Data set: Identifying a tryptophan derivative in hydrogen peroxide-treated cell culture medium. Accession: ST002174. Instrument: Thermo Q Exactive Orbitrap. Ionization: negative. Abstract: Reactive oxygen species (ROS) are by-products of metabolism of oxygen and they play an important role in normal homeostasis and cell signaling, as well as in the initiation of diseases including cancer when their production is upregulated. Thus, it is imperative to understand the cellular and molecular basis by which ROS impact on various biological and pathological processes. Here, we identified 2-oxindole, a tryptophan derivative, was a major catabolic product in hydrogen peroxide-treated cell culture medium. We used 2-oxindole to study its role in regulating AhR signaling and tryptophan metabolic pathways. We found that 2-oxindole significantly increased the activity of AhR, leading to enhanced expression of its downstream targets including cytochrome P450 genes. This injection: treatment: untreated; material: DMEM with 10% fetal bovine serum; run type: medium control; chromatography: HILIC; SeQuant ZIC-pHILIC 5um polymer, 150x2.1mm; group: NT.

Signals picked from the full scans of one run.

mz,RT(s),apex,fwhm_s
434.8931,612,2.4e4,17
96.9211,613,1.8e5,30
136.8765,613,3.4e4,15
207.0677,613,2.9e4,10
144.8687,615,2.3e5,19
145.0509,615,2.0e5,7
91.0291,615,1.3e5,7
157.0511,615,9.3e4,5
159.0668,615,6.9e4,10
333.9158,615,5.7e4,19
175.0716,615,5.4e4,11
198.9338,615,3.7e4,24
202.8278,615,3.4e4,13
96.9591,615,3.2e4,27
134.8826,615,2.9e4,14
202.0383,615,2.7e4,9
110.9334,615,2.6e4,33
96.9858,616,2.2e5,8
276.9316,616,2.0e5,20
311.9121,616,1.5e5,22
108.9008,616,6.2e4,43
191.0667,616,5.8e4,14
110.8979,616,4.6e4,46
200.9309,616,4.2e4,29
91.0390,616,4.0e4,23
288.1202,616,3.8e4,13
380.9057,616,2.8e4,17
338.8953,616,2.7e4,19
440.8726,616,2.4e4,17
313.9084,617,1.5e5,20
148.8628,617,7.1e4,20
289.1172,617,5.3e4,11
275.9353,617,4.9e4,20
92.9588,617,2.9e4,35
260.9177,617,2.8e4,20
132.9452,617,2.7e4,26
344.0757,619,4.7e4,13
196.0643,619,2.8e4,17
236.9277,619,2.4e4,20
254.9385,620,9.3e4,17
257.9247,620,8.1e4,20
259.9206,620,4.6e4,20
253.9415,620,3.8e4,16
199.9533,620,3.7e4,13
96.9593,620,3.0e4,6
252.9414,621,2.3e5,17
197.9573,621,8.5e4,15
277.9314,621,3.0e4,19
94.9965,621,2.5e4,12
246.0570,623,2.0e5,45
234.9308,623,7.1e4,20
346.8914,623,6.2e4,16
348.8884,623,2.8e4,13
251.9450,625,5.3e4,19
211.0832,626,3.1e4,17
126.9025,628,1.2e5,41
277.0507,628,2.4e4,22
97.9720,629,2.4e5,20
145.0510,629,1.9e5,19
243.0273,629,1.7e5,13
248.0540,629,7.4e4,44
106.0600,629,4.2e4,20
216.0451,629,2.9e4,6
196.0640,629,2.4e4,11
211.0008,631,7.5e4,11
214.0484,631,7.5e4,40
128.8995,631,7.5e4,43
299.0247,631,7.4e4,14
110.9249,631,6.7e4,40
319.0735,631,6.1e4,15
156.0423,632,8.2e4,13
195.0020,632,6.8e4,17
328.4843,632,6.4e4,16
221.0468,632,3.7e4,13
197.0213,634,2.4e5,15
462.9901,634,1.8e5,16
275.0540,634,5.1e4,37
95.9847,634,4.7e4,22
243.0769,634,3.6e4,10
241.0717,634,3.3e4,13
80.9737,634,3.2e4,19
118.4821,634,2.8e4,11
177.0396,634,2.8e4,24
332.4785,634,2.6e4,14
299.9854,636,1.8e5,15
356.9831,636,1.4e5,15
305.9767,636,1.4e5,15
354.9860,636,1.4e5,16
350.0310,636,1.3e5,21
460.9929,636,1.3e5,16
98.9476,636,1.2e5,17
329.4827,636,1.0e5,11
407.9896,636,9.4e4,16
409.9864,636,9.1e4,16
195.0987,636,8.1e4,7
226.0480,636,7.9e4,15
517.9904,636,7.1e4,11
466.9838,636,6.6e4,17
515.9931,636,6.2e4,13
331.4798,636,5.6e4,10
